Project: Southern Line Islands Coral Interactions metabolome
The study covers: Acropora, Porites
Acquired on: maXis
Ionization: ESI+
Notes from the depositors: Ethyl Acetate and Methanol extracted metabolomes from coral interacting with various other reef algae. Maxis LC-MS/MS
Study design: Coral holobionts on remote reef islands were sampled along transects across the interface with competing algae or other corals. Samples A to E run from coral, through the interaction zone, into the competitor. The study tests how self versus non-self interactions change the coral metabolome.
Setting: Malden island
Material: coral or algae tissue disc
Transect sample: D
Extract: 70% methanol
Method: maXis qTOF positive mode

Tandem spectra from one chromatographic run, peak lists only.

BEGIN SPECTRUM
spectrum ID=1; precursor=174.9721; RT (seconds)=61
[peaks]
68.9294,36
107.0727,49
110.0151,50
116.9754,45
122.9081,26
125.0034,39
133.9740,11
137.9727,96
138.9553,76
140.9541,92
141.8263,22
143.9867,37
150.9543,31
154.9046,18
156.9634,100
157.9619,41
158.9612,29
174.9727,64
END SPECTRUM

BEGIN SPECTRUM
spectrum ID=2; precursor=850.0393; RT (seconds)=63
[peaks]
252.0716,26
413.2635,26
448.3369,11
514.5013,10
606.7759,27
611.2751,22
670.6992,22
688.1456,34
740.0196,20
754.0652,11
807.9494,12
808.0052,100
809.0047,26
810.0383,24
812.0618,12
814.2469,13
END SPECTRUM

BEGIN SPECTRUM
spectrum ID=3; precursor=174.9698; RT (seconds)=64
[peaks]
90.9037,20
106.9842,30
118.8817,11
120.9535,45
122.9501,18
138.9562,29
139.9506,30
140.9578,23
151.1329,11
156.9002,18
156.9625,100
157.0598,8
158.9035,6
158.9586,26
174.9709,27
END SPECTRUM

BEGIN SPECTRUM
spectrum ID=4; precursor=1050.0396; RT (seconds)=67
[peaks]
129.0544,100
130.0569,21
377.9915,6
412.2527,21
472.4421,6
601.9174,9
612.8508,26
778.7992,15
837.7217,27
863.0497,29
916.5958,10
943.9670,23
980.7393,12
1005.8990,14
1005.9620,36
1026.0280,18
1029.0074,10
END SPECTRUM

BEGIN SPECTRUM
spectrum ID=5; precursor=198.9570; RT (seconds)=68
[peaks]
93.0745,28
94.9289,28
102.9389,31
106.9554,34
106.9904,38
116.9280,38
120.9566,31
134.9434,40
136.0368,49
138.9541,72
138.9706,55
139.9560,39
156.9587,73
157.9591,35
158.9744,39
159.9766,34
174.9738,100
176.9697,35
END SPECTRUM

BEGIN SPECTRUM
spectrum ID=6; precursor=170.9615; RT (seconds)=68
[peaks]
97.9564,34
98.9755,40
109.0006,46
116.9329,100
132.9027,48
134.9428,96
149.9510,43
152.9533,28
END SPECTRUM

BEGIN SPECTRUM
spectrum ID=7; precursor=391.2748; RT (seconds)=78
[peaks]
149.0207,100
159.0817,24
224.0735,35
292.3422,30
300.8323,31
303.1774,23
303.7841,28
305.1246,24
311.1689,21
323.1453,26
325.1412,19
329.2020,27
340.8299,19
341.0761,24
346.2268,18
347.2237,27
368.8904,22
389.1552,23
END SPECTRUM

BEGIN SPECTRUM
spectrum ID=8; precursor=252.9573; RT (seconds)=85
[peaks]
104.0262,36
104.9600,50
134.9467,37
148.9389,39
154.0735,41
164.9769,46
173.9355,43
191.9173,48
195.9054,53
197.0911,56
198.9288,89
216.8835,37
216.9406,85
218.9347,36
224.9025,52
234.9523,100
235.9505,61
252.9552,42
END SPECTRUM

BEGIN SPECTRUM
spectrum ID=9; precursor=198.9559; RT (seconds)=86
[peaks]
103.0561,38
105.0661,46
116.9334,35
117.9850,35
120.9524,35
134.9411,42
138.9570,45
139.9575,35
140.9626,91
156.0712,38
156.9681,100
158.9688,42
170.9663,39
174.9678,80
176.9751,33
179.0224,35
182.8857,38
196.9207,36
END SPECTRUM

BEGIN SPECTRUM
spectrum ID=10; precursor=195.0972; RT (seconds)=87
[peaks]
92.8960,14
116.9281,30
124.1204,32
138.9559,29
140.9649,40
141.9141,24
152.9441,27
174.9742,100
END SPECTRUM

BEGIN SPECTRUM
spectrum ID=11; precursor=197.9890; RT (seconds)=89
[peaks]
106.9953,50
114.9500,28
115.0802,31
116.9334,38
125.9675,28
129.0171,30
134.9442,33
138.9579,39
139.9507,58
140.9412,32
151.9709,30
153.0991,28
156.9606,100
157.9590,28
165.9625,33
174.9743,96
176.9660,36
192.9884,28
END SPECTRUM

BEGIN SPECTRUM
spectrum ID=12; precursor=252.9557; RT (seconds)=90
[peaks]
138.9634,32
148.1165,25
149.9070,21
173.9326,19
178.0940,19
185.9343,23
198.9131,25
198.9285,27
199.9260,19
200.9263,37
201.9262,31
216.9345,23
217.9486,20
232.9606,23
234.8814,19
234.9211,21
234.9505,100
235.9522,29
END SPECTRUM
